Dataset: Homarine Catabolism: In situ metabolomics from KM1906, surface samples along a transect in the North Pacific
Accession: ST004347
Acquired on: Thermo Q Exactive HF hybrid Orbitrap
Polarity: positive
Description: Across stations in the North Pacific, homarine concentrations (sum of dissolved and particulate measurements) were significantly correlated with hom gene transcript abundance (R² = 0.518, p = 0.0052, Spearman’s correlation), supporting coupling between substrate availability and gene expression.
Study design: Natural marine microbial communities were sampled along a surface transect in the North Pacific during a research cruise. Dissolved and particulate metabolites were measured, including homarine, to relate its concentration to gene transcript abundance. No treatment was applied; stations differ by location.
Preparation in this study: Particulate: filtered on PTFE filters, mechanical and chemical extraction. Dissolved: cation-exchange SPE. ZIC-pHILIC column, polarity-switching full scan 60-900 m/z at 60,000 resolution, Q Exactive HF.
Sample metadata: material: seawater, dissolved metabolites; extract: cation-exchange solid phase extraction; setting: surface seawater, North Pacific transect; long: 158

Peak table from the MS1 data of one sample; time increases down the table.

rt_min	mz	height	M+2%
3.78	391.961	2.7e4	-
3.78	382.877	2.2e4	-
3.78	251.985	2.0e4	-
3.78	227.332	2.0e4	-
3.78	122.043	1.7e4	-
3.79	97.992	1.9e4	-
3.79	158.081	1.9e4	-
3.79	188.071	1.8e4	-
3.79	278.212	1.7e4	-
3.81	67.030	1.9e4	-
3.81	552.872	1.8e4	-
3.81	267.077	1.8e4	-
3.81	533.280	1.7e4	-
3.81	168.066	1.6e4	-
3.82	118.123	8.4e4	-
3.82	166.050	7.3e4	-
3.82	125.037	2.8e4	-
3.82	117.041	2.4e4	-
3.82	241.964	2.3e4	-
3.82	425.267	2.2e4	-
3.82	230.045	2.0e4	-
3.82	334.311	1.5e4	-
3.84	400.888	6.6e4	-
3.84	162.066	3.6e4	-
3.84	77.039	2.7e4	-
3.84	239.966	2.5e4	-
3.84	240.066	2.4e4	-
3.84	191.045	1.9e4	-
3.84	416.374	1.7e4	-
3.85	322.910	1.8e4	-
3.85	202.032	1.8e4	-
3.85	156.991	1.7e4	-
3.87	159.999	5.2e4	-
3.87	170.093	1.9e4	-
3.87	88.022	1.7e4	-
3.87	136.112	1.7e4	-
3.88	318.301	1.6e4	-
3.90	165.066	4.7e4	-
3.90	182.118	4.2e4	-
3.90	141.984	1.9e4	-
3.90	681.485	1.6e4	-
3.91	141.066	3.1e4	-
3.91	160.133	1.8e4	-
3.91	371.327	1.7e4	-
3.95	234.134	1.8e4	-
3.95	355.935	1.8e4	-
3.95	158.081	1.5e4	-
3.95	366.373	1.5e4	-
3.96	297.041	1.6e4	-
3.98	105.034	1.7e4	-
3.98	198.113	1.5e4	-
3.98	432.239	1.5e4	-
3.99	85.052	6.8e4	-
3.99	69.045	4.8e4	-
3.99	86.097	3.8e4	-
3.99	111.067	3.2e4	-
3.99	144.081	3.0e4	-
3.99	97.051	2.9e4	-
3.99	106.066	2.7e4	-
3.99	70.041	2.7e4	-
3.99	119.061	2.6e4	-
3.99	105.070	1.7e4	-
3.99	209.154	1.7e4	-
3.99	202.217	1.5e4	-
4.01	212.074	8.2e4	-
4.01	120.056	5.6e4	-
4.01	96.056	5.5e4	-
4.01	107.061	4.6e4	-
4.01	137.058	4.0e4	-
4.01	84.056	3.9e4	-
4.01	123.056	3.8e4	-
4.01	126.055	3.0e4	-
4.01	478.866	2.9e4	-
4.01	125.082	2.3e4	-
4.01	136.076	2.2e4	-
4.01	109.076	2.1e4	-
4.01	339.088	1.8e4	-
4.01	84.045	1.7e4	-
4.01	171.102	1.6e4	-
4.01	73.040	1.5e4	-
4.02	112.087	2.4e4	-
4.02	199.054	2.1e4	-
4.02	113.060	2.0e4	-
4.02	227.328	1.9e4	-
4.02	108.045	1.7e4	-
4.02	183.102	1.6e4	-
4.02	135.067	1.5e4	-
4.02	334.311	1.4e4	-
4.04	128.144	1.8e4	-
4.05	146.081	2.2e4	-
4.05	157.170	2.0e4	-
4.05	383.114	2.0e4	-
4.05	709.515	1.8e4	-
4.05	193.095	1.8e4	-
4.05	130.065	1.7e4	-
4.05	100.040	1.7e4	-
4.05	208.191	1.6e4	-
4.05	150.091	1.5e4	-
4.05	122.072	1.5e4	-
4.05	319.055	1.5e4	-
4.07	338.056	3.2e4	-
4.07	84.081	2.1e4	-
4.07	111.064	2.0e4	-
4.07	111.081	1.6e4	-
4.07	198.149	1.5e4	-
4.08	165.139	2.0e4	-
4.08	196.170	1.6e4	-
4.10	160.133	2.4e4	-
4.10	314.147	2.2e4	-
4.10	251.223	2.0e4	-
4.10	134.097	1.9e4	-
4.10	264.160	1.6e4	-
4.10	213.114	1.5e4	-
4.13	148.039	2.4e4	-
4.13	227.325	2.1e4	-
4.13	306.181	1.7e4	-
4.13	304.176	1.6e4	-
4.15	115.087	4.4e4	-
4.15	75.094	2.3e4	-
4.16	261.144	1.8e4	-
4.16	173.129	1.6e4	-
4.16	105.034	1.5e4	-
4.18	396.917	3.3e4	-
4.18	214.050	3.0e4	-
4.18	340.348	2.0e4	-
4.18	537.167	1.7e4	-
4.18	469.939	1.6e4	-
4.18	230.085	1.6e4	-
4.18	316.189	1.6e4	-
4.21	186.185	2.4e4	-
4.21	209.013	2.3e4	-
4.21	246.243	2.3e4	-
4.21	382.877	2.1e4	-
4.21	202.144	1.8e4	-
4.21	122.024	1.5e4	-
4.22	150.085	2.7e4	-
4.24	222.113	2.0e4	-
4.24	227.324	1.9e4	-
4.24	140.082	1.9e4	-
4.24	170.154	1.8e4	-
4.24	140.959	1.6e4	-
4.24	226.211	1.6e4	-
4.25	93.041	4.5e4	-
4.25	170.045	4.2e4	-
4.25	168.946	2.0e4	-
4.25	139.112	1.5e4	-
4.27	154.050	2.9e4	-
4.27	143.054	2.6e4	-
4.27	146.060	1.7e4	-
4.27	109.065	1.5e4	-
4.29	243.055	1.6e4	-
4.30	438.379	2.1e4	-
4.30	67.030	1.8e4	-
4.32	112.051	3.6e4	-
4.32	201.074	2.7e4	-
4.33	105.034	1.8e4	-
4.33	304.176	1.6e4	-
4.35	235.108	3.2e4	-
4.35	158.097	2.6e4	-
4.35	113.060	1.9e4	-
4.35	234.206	1.5e4	-
4.36	208.935	1.9e4	-
4.36	219.134	1.7e4	-
4.36	127.075	1.6e4	-
4.38	185.154	1.8e4	-
4.38	261.144	1.6e4	-
4.39	112.040	3.6e4	-
4.39	136.051	2.4e4	-
4.39	104.037	1.8e4	-
4.39	234.918	1.6e4	-
4.39	141.983	1.6e4	-
4.39	174.185	1.6e4	-
4.39	482.406	1.5e4	-
4.41	133.064	1.9e4	-
4.41	318.301	1.8e4	-
4.41	88.022	1.6e4	-
4.43	139.112	1.7e4	-
4.43	537.167	1.5e4	-
4.46	99.056	8.4e4	-
4.46	405.135	4.4e4	-
4.46	159.066	1.7e4	-
4.46	153.066	1.6e4	-
4.47	150.055	4.8e4	-
4.47	382.130	1.8e4	-
4.47	193.095	1.7e4	-
4.47	258.170	1.5e4	-
4.47	182.027	1.5e4	-
4.49	350.327	1.6e4	-
4.50	191.053	8.1e4	-
4.50	196.091	2.7e4	-
4.50	401.888	1.9e4	-
4.50	126.075	1.9e4	-
4.50	189.149	1.8e4	-
4.50	146.060	1.6e4	-
4.52	104.107	2.0e4	-
4.55	243.207	2.2e4	-
4.55	316.189	1.7e4	-
4.55	416.374	1.5e4	-
4.57	219.048	2.5e4	-
4.57	356.280	2.1e4	-
4.57	215.045	1.8e4	-
4.58	234.134	1.8e4	-
4.58	709.515	1.5e4	-
4.60	140.071	4.7e4	-
4.60	230.045	1.8e4	-
4.60	243.055	1.8e4	-
4.60	130.065	1.7e4	-
4.60	239.128	1.6e4	-
4.60	230.065	1.5e4	-
4.60	150.066	1.5e4	-
4.61	278.903	2.6e4	-
4.61	160.133	1.9e4	-
4.61	208.191	1.7e4	-
4.61	104.037	1.6e4	-
4.63	186.066	5.2e4	-
4.63	164.054	4.1e4	-
4.63	133.064	1.5e4	-
4.64	246.134	2.4e4	-
4.64	194.998	1.6e4	-
4.64	130.109	1.5e4	-
4.66	218.073	2.5e4	-
4.66	218.937	2.2e4	-
4.66	71.069	2.2e4	-
4.66	187.999	1.9e4	-
4.66	428.276	1.7e4	-
4.66	302.306	1.7e4	-
4.66	240.232	1.5e4	-
4.67	273.089	8.2e4	-
4.67	178.123	2.1e4	-
4.67	142.004	1.9e4	-
4.67	358.234	1.9e4	-
4.67	65.027	1.8e4	-
4.67	136.112	1.7e4	-
4.67	316.285	1.7e4	-
4.67	382.130	1.6e4	-
4.67	424.364	1.5e4	-
4.67	200.201	1.5e4	-
4.67	256.059	1.5e4	-
4.67	140.011	1.5e4	-
4.69	120.056	3.9e4	-
4.69	680.481	3.0e4	-
4.69	123.056	2.4e4	-
4.69	120.081	2.3e4	-
4.69	137.057	2.2e4	-
4.69	366.373	2.1e4	-
4.69	125.096	2.0e4	-
4.69	356.881	1.9e4	-
4.69	334.311	1.8e4	-
4.69	73.040	1.7e4	-
4.69	261.144	1.7e4	-
4.69	134.097	1.7e4	-
4.69	105.070	1.6e4	-
4.69	174.055	1.6e4	-
4.69	127.075	1.6e4	-
4.69	95.801	1.5e4	-
4.69	140.082	1.5e4	-
4.69	180.102	1.5e4	-
4.70	97.051	3.5e4	-
4.70	106.053	3.2e4	-
4.70	314.147	2.1e4	-
4.70	497.970	2.0e4	-
4.70	115.076	1.9e4	-
4.70	181.015	1.9e4	-
4.70	100.040	1.7e4	-
4.72	145.040	2.9e4	-
4.72	445.165	1.5e4	-
4.72	153.128	1.5e4	-
4.72	220.170	1.5e4	-
4.74	262.144	2.6e4	-
4.74	203.045	2.6e4	-
4.74	115.087	2.1e4	-
4.74	460.270	1.8e4	-
4.74	170.118	1.8e4	-
4.74	168.066	1.7e4	-
4.74	226.211	1.7e4	-
4.74	169.134	1.6e4	-
4.74	132.121	1.5e4	-
4.75	98.049	3.3e4	-
4.75	493.327	2.4e4	-
4.75	157.170	2.1e4	-
4.75	150.128	2.1e4	-
4.75	339.088	2.0e4	-
4.75	137.107	1.9e4	-
4.75	158.081	1.8e4	-
4.75	167.082	1.6e4	-
4.75	208.181	1.6e4	-
4.75	140.959	1.5e4	-
4.77	97.042	6.0e4	-
4.77	105.045	3.7e4	-
4.77	160.097	1.8e4	-
4.77	185.154	1.8e4	-
4.77	416.374	1.8e4	-
4.77	185.092	1.8e4	-
4.77	139.076	1.6e4	-
4.78	62.982	7.7e4	-
4.78	98.052	2.2e4	-
4.78	322.910	1.7e4	-
4.81	200.128	3.6e4	-
4.81	240.233	1.8e4	-
4.81	165.139	1.6e4	-
4.83	88.113	7.6e4	-
4.83	147.055	4.9e4	-
4.84	128.144	1.9e4	-
4.84	208.155	1.7e4	-
4.86	312.041	6.4e4	-
4.86	84.058	2.7e4	-
4.86	552.872	2.0e4	-
4.86	297.041	1.9e4	-
4.86	160.133	1.6e4	-
4.86	367.333	1.5e4	-
4.86	140.082	1.5e4	-
4.87	136.062	5.1e4	-
4.87	278.212	2.0e4	-
4.87	153.077	1.8e4	-
4.87	152.071	1.8e4	-
4.87	243.055	1.5e4	-
4.90	230.045	1.9e4	-
4.90	174.185	1.7e4	-
4.90	482.406	1.7e4	-
4.90	183.102	1.6e4	-
4.90	383.115	1.6e4	-
4.90	226.211	1.5e4	-
4.90	437.346	1.5e4	-
4.92	371.327	2.2e4	-
4.92	182.118	1.6e4	-
4.93	130.065	1.8e4	-
4.93	104.037	1.7e4	-
4.93	227.212	1.5e4	-
4.95	382.130	2.0e4	-
4.95	160.023	1.8e4	-
4.95	198.149	1.7e4	-
4.95	81.071	1.4e4	-
4.97	355.935	2.1e4	-
4.97	428.276	1.9e4	-
4.97	157.170	1.5e4	-
4.98	285.201	5.5e4	-
4.98	343.296	5.0e4	-
4.98	289.249	2.3e4	-
4.98	186.113	2.0e4	-
4.98	170.154	2.0e4	-
4.98	228.123	1.9e4	-
4.98	278.203	1.9e4	-
4.98	306.181	1.6e4	-
5.00	336.326	5.2e4	-
5.00	362.900	2.9e4	-
5.00	358.234	2.0e4	-
5.00	302.306	1.6e4	-
5.00	416.374	1.5e4	-
5.00	136.076	1.5e4	-
5.01	277.922	4.6e4	-
5.01	180.102	1.8e4	-
5.01	125.096	1.7e4	-
5.01	316.285	1.5e4	-
5.03	300.998	3.8e4	-
5.03	123.941	2.8e4	-
5.03	239.096	2.1e4	-
5.03	213.114	1.8e4	-
5.03	215.045	1.7e4	-
5.03	489.011	1.7e4	-
5.03	162.066	1.6e4	-
5.04	114.067	3.5e4	-
5.04	340.349	2.1e4	-
5.04	126.066	2.0e4	-
5.04	570.843	1.9e4	-
5.06	192.945	6.1e4	-
5.06	196.957	2.0e4	-
5.06	334.311	1.8e4	-
5.06	709.516	1.6e4	-
5.07	131.043	4.8e4	-
5.07	148.039	1.7e4	-
5.09	154.119	5.3e4	-
5.09	216.020	4.2e4	-
5.09	262.172	2.1e4	-
5.09	154.086	1.8e4	-
5.09	602.083	1.6e4	-
5.10	148.994	4.4e4	-
5.10	100.040	2.2e4	-
5.10	475.298	2.1e4	-
5.10	165.139	2.0e4	-
5.10	172.133	1.8e4	-
5.10	268.155	1.7e4	-
5.10	409.052	1.6e4	-
5.10	246.243	1.6e4	-
5.12	257.153	7.1e4	-
5.12	427.109	2.1e4	-
5.12	378.906	2.0e4	-
5.12	174.055	1.9e4	-
5.12	394.353	1.6e4	-
5.12	144.077	1.5e4	-
5.14	212.165	1.5e4	-
5.15	117.066	2.3e4	-
5.17	84.045	1.7e4	-
5.17	302.305	1.6e4	-
5.17	208.181	1.6e4	-
5.18	356.280	1.9e4	-
5.18	270.038	1.5e4	-
5.20	143.083	7.1e4	-
5.20	485.866	2.1e4	-
5.20	456.883	1.8e4	-
5.20	113.060	1.7e4	-
